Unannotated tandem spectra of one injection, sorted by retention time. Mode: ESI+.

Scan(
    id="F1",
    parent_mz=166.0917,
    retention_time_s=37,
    mzs=np.array([103.057, 120.083, 91.056, 104.059, 105.051, 95.052, 118.068, 79.057, 121.084, 106.049, 107.056, 123.029, 93.070, 115.054, 102.051]),
    intensities=np.array([100, 72, 22, 14, 13, 12, 8, 7, 6, 5, 4, 4, 3, 3, 3])
)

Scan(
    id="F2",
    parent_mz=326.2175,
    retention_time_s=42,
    mzs=np.array([213.123, 70.069, 214.126, 116.073, 183.153, 217.124, 215.119, 144.079, 86.097, 110.070, 142.051, 125.073, 180.016, 211.136, 246.075, 193.099, 224.025, 151.094, 310.128, 172.050, 229.158, 213.006]),
    intensities=np.array([100, 14, 14, 13, 9, 8, 8, 8, 7, 7, 7, 6, 6, 6, 6, 5, 5, 4, 4, 4, 4, 3])
)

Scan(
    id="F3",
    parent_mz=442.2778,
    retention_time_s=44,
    mzs=np.array([244.131, 230.111, 169.133, 245.135, 215.142, 147.076, 70.064, 213.117, 227.104, 185.170, 231.121, 214.092, 326.206, 140.068, 357.218, 130.055, 133.059, 146.075, 197.132, 202.121, 329.175, 183.151]),
    intensities=np.array([100, 55, 22, 20, 19, 18, 17, 14, 13, 12, 11, 10, 10, 9, 8, 8, 7, 7, 7, 7, 7, 7])
)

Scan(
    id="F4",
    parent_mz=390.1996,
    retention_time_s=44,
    mzs=np.array([187.106, 173.125, 215.135, 241.088, 86.100, 188.110, 148.061, 223.072, 242.092, 138.091, 203.010, 208.119, 152.063, 201.126, 355.161, 199.142, 259.095, 244.139, 258.117, 128.125, 216.149, 225.124]),
    intensities=np.array([100, 43, 31, 24, 21, 21, 19, 19, 16, 15, 13, 12, 12, 12, 12, 11, 11, 10, 10, 10, 10, 10])
)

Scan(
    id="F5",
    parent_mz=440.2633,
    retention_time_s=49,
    mzs=np.array([244.134, 230.118, 147.081, 245.136, 203.105, 185.167, 136.081, 169.136, 115.088, 241.081, 157.099, 231.170, 281.128, 183.114, 229.168, 197.133, 213.101, 148.077, 211.100, 395.680, 131.060, 215.138]),
    intensities=np.array([100, 41, 24, 17, 16, 13, 11, 10, 10, 9, 8, 8, 8, 8, 8, 7, 7, 7, 7, 7, 7, 7])
)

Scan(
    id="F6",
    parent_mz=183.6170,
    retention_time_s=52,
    mzs=np.array([110.072, 86.098, 83.067, 81.052, 167.088, 145.068, 178.140, 93.045]),
    intensities=np.array([100, 11, 11, 8, 8, 6, 6, 5])
)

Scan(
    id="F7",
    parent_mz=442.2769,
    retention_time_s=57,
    mzs=np.array([230.115, 215.140, 213.091, 185.166, 140.076, 244.129, 184.110, 139.089, 343.193, 72.083, 186.140, 304.175, 70.073, 156.086, 167.079, 146.052, 194.084, 333.660, 86.098, 185.089, 227.104, 292.135]),
    intensities=np.array([100, 46, 33, 17, 15, 14, 14, 11, 11, 10, 10, 9, 8, 8, 8, 8, 8, 8, 7, 7, 7, 7])
)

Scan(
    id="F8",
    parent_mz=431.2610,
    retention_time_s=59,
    mzs=np.array([217.119, 244.124, 188.074, 189.082, 187.144, 183.169, 201.129, 155.037, 155.110, 185.089, 234.087, 70.068, 74.066, 153.064, 199.107, 215.146, 267.166, 147.071, 251.090, 284.031, 383.153, 276.053]),
    intensities=np.array([100, 15, 15, 15, 14, 9, 9, 8, 8, 8, 8, 7, 7, 7, 7, 7, 7, 7, 7, 7, 7, 6])
)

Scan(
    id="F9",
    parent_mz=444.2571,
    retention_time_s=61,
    mzs=np.array([230.116, 215.140, 213.092, 184.112, 140.078, 216.139, 147.078, 244.130, 212.108, 169.133, 376.062, 314.126, 227.108, 267.104, 185.095, 350.075, 197.133, 141.081, 270.123, 168.069, 199.121, 186.166]),
    intensities=np.array([100, 70, 29, 27, 24, 22, 20, 14, 11, 10, 10, 10, 9, 9, 9, 9, 8, 8, 8, 8, 8, 7])
)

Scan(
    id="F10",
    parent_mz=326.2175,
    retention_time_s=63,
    mzs=np.array([213.124, 146.029, 229.149, 116.075, 148.054, 197.132, 167.071, 180.085, 235.121, 176.112, 214.923, 212.142, 214.134, 291.111, 309.174, 172.050, 183.143, 182.100, 277.102, 70.068, 146.083, 166.051]),
    intensities=np.array([100, 11, 10, 10, 9, 8, 7, 7, 7, 7, 7, 6, 6, 6, 6, 5, 5, 5, 4, 4, 4, 4])
)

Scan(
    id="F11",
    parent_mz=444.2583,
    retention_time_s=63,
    mzs=np.array([215.141, 230.115, 184.106, 140.076, 147.079, 70.067, 185.100, 195.079, 244.137, 212.110, 202.115, 214.167, 168.077, 167.087, 331.160, 194.092, 233.063, 183.143, 175.073, 83.055, 186.174, 213.098]),
    intensities=np.array([100, 78, 30, 27, 26, 22, 20, 18, 14, 12, 12, 12, 10, 10, 9, 9, 8, 8, 7, 7, 7, 7])
)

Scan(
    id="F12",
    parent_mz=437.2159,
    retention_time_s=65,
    mzs=np.array([203.105, 136.077, 207.113, 204.105, 261.120, 215.129, 211.149, 181.087, 203.000, 148.038, 200.133, 350.099, 245.056, 197.141, 223.034, 235.102, 165.985, 401.010, 188.075, 212.110, 241.042, 296.102]),
    intensities=np.array([100, 36, 30, 17, 14, 12, 11, 11, 10, 10, 10, 10, 9, 9, 9, 9, 8, 8, 8, 8, 7, 7])
)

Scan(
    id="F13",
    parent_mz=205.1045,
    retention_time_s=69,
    mzs=np.array([146.060, 143.075, 118.067, 117.062, 144.077, 132.084, 116.062, 142.070, 119.072, 147.061, 170.063, 115.058, 189.078, 131.066, 155.077, 145.090, 130.073, 133.082, 110.070, 161.062, 86.097, 81.058]),
    intensities=np.array([100, 53, 49, 44, 36, 34, 28, 25, 23, 23, 22, 21, 15, 11, 11, 10, 10, 9, 9, 8, 8, 8])
)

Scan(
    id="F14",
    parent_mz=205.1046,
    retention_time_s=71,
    mzs=np.array([146.061, 118.068, 142.066, 115.057, 144.077, 132.081, 143.076, 130.065, 188.073, 170.057, 117.062, 159.088, 147.073, 110.070, 189.073, 91.058, 119.063, 86.103, 145.074, 128.053, 140.058, 156.065]),
    intensities=np.array([100, 78, 53, 33, 32, 29, 23, 21, 14, 13, 12, 12, 12, 10, 9, 8, 8, 8, 8, 7, 7, 7])
)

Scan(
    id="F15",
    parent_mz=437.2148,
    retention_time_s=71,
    mzs=np.array([203.101, 136.076, 207.113, 70.068, 159.087, 204.105, 188.069, 189.073, 146.055, 190.074, 244.115, 171.066, 147.067, 234.126, 340.094, 235.122, 278.101, 309.153, 388.072, 251.100, 251.019, 241.082]),
    intensities=np.array([100, 55, 27, 16, 16, 14, 13, 12, 10, 10, 9, 8, 8, 8, 7, 7, 7, 7, 6, 6, 6, 5])
)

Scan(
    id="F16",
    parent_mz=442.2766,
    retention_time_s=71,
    mzs=np.array([230.116, 140.071, 215.144, 184.109, 186.166, 231.116, 244.131, 147.079, 428.382, 211.137, 185.167, 227.108, 112.078, 245.136, 83.061, 155.087, 169.129, 188.069, 214.046, 282.112, 292.113, 341.200]),
    intensities=np.array([100, 40, 38, 31, 23, 21, 17, 16, 16, 14, 13, 13, 11, 11, 10, 10, 10, 10, 10, 10, 10, 10])
)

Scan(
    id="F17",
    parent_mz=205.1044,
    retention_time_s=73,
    mzs=np.array([146.060, 118.068, 115.056, 143.076, 170.060, 142.067, 91.057, 130.070, 144.081, 132.080, 188.069, 116.060, 159.085, 117.059, 105.047, 90.051, 171.057, 119.083, 110.077, 147.059, 169.029, 155.061]),
    intensities=np.array([100, 69, 47, 38, 33, 28, 20, 20, 18, 17, 16, 15, 10, 9, 7, 7, 6, 6, 5, 5, 5, 4])
)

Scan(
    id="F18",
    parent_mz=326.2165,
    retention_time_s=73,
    mzs=np.array([213.127, 191.068, 116.068, 71.069, 178.046, 211.155, 214.128, 140.098, 87.028, 311.297, 273.043, 151.094, 158.974, 98.060, 229.159, 168.078, 183.156, 212.175]),
    intensities=np.array([100, 14, 11, 11, 10, 9, 8, 8, 8, 7, 7, 7, 6, 6, 5, 5, 5, 5])
)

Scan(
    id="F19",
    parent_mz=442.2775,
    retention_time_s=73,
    mzs=np.array([230.114, 213.092, 244.135, 185.171, 70.069, 185.089, 215.143, 214.092, 231.115, 86.097, 152.075, 199.115, 155.117, 232.101, 148.081, 140.074, 147.067, 195.106, 227.108, 169.134, 173.161, 183.108]),
    intensities=np.array([100, 38, 21, 13, 13, 13, 12, 10, 9, 8, 7, 7, 7, 7, 6, 6, 6, 6, 6, 6, 6, 6])
)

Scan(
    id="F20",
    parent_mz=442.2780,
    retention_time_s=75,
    mzs=np.array([230.116, 185.166, 213.089, 215.141, 244.131, 231.121, 86.099, 245.119, 140.078, 188.072, 173.129, 158.091, 273.074, 139.089, 342.189, 212.101, 214.086, 225.114, 118.088, 133.059, 181.061, 191.067]),
    intensities=np.array([100, 30, 25, 16, 15, 9, 9, 8, 8, 7, 6, 6, 6, 5, 5, 5, 5, 5, 4, 4, 4, 4])
)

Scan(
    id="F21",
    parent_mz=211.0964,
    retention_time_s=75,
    mzs=np.array([168.070, 183.092, 197.076, 196.064, 169.075, 152.956, 182.092, 126.081, 184.093, 102.102, 167.054, 192.064, 116.047]),
    intensities=np.array([100, 28, 27, 22, 17, 11, 9, 9, 9, 8, 8, 7, 5])
)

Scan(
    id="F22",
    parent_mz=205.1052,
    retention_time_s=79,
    mzs=np.array([146.061, 118.067, 143.073, 144.081, 147.062, 142.066, 170.061, 117.061, 130.070, 188.074, 91.055, 115.056, 132.084, 155.060, 92.058, 145.085, 131.072, 159.089, 105.068, 110.070, 171.057, 77.041]),
    intensities=np.array([100, 94, 83, 44, 33, 32, 31, 30, 25, 25, 24, 23, 14, 12, 12, 10, 10, 9, 6, 5, 5, 5])
)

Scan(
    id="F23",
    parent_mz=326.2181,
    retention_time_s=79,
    mzs=np.array([213.125, 116.068, 214.126, 83.084, 86.097, 70.073, 160.085, 163.099, 239.136, 146.029, 165.140, 277.049]),
    intensities=np.array([100, 16, 9, 9, 8, 7, 7, 6, 6, 5, 5, 5])
)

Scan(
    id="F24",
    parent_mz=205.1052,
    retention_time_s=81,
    mzs=np.array([118.068, 146.063, 143.074, 144.082, 142.066, 115.055, 132.082, 117.061, 130.067, 170.062, 188.071, 91.056, 147.062, 119.073, 159.096, 160.094, 145.094, 116.056, 171.062, 189.077, 120.050, 84.081]),
    intensities=np.array([100, 93, 91, 55, 37, 32, 31, 29, 29, 23, 22, 19, 13, 13, 12, 11, 9, 7, 6, 5, 4, 4])
)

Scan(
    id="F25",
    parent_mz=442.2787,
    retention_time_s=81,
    mzs=np.array([230.116, 188.073, 213.086, 185.164, 244.135, 147.079, 132.078, 213.157, 118.075, 169.137, 189.086, 110.084, 143.071, 146.068, 205.105, 150.031, 232.116, 87.106, 133.067, 231.111, 209.095, 212.104]),
    intensities=np.array([100, 20, 20, 13, 10, 7, 7, 6, 6, 6, 5, 5, 4, 4, 4, 4, 4, 3, 3, 3, 3, 3])
)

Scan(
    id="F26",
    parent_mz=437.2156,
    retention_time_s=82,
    mzs=np.array([203.102, 136.078, 206.112, 134.076, 189.073, 180.119, 262.137, 120.078, 333.124, 211.138, 188.070, 218.159, 70.074, 207.118, 252.213]),
    intensities=np.array([100, 27, 13, 9, 9, 8, 8, 7, 7, 7, 7, 7, 6, 6, 6])
)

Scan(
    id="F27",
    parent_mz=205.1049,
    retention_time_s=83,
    mzs=np.array([146.062, 118.068, 143.074, 117.061, 142.068, 132.083, 144.084, 115.057, 91.056, 170.061, 147.068, 130.067, 119.070, 141.059, 188.072, 159.092, 145.083, 92.058, 133.084, 161.079, 116.064, 140.049]),
    intensities=np.array([100, 65, 63, 43, 34, 31, 29, 27, 22, 20, 19, 15, 15, 15, 14, 12, 8, 7, 5, 5, 5, 4])
)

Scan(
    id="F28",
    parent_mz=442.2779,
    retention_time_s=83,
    mzs=np.array([230.117, 213.093, 185.165, 188.073, 231.120, 227.108, 340.376, 329.188, 244.131, 147.082, 146.058, 115.081, 70.066, 173.131, 183.143, 328.083, 133.067, 166.109, 205.102, 357.232, 131.060, 200.142]),
    intensities=np.array([100, 18, 17, 14, 14, 8, 5, 5, 5, 5, 5, 4, 4, 4, 3, 3, 3, 3, 3, 3, 3, 3])
)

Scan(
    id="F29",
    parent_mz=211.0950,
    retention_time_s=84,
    mzs=np.array([168.070, 196.064, 183.094, 169.071, 197.080, 193.082, 86.103, 141.066, 140.053, 174.981, 198.074, 156.079, 195.116, 184.093, 70.068, 181.081]),
    intensities=np.array([100, 63, 44, 25, 18, 12, 8, 8, 8, 8, 8, 6, 6, 5, 5, 5])
)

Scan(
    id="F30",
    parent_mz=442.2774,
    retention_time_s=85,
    mzs=np.array([230.114, 185.169, 213.087, 86.098, 147.079, 169.131, 212.102, 244.133, 70.066, 231.120, 188.072, 148.085, 232.121, 245.134, 173.131, 112.066, 87.106, 193.091, 134.062, 146.052, 181.096, 255.147]),
    intensities=np.array([100, 26, 24, 11, 11, 11, 10, 9, 8, 8, 7, 6, 5, 5, 4, 4, 4, 4, 4, 4, 3, 3])
)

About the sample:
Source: Pseudomonas aeruginosa
MS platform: microTOF LC
Study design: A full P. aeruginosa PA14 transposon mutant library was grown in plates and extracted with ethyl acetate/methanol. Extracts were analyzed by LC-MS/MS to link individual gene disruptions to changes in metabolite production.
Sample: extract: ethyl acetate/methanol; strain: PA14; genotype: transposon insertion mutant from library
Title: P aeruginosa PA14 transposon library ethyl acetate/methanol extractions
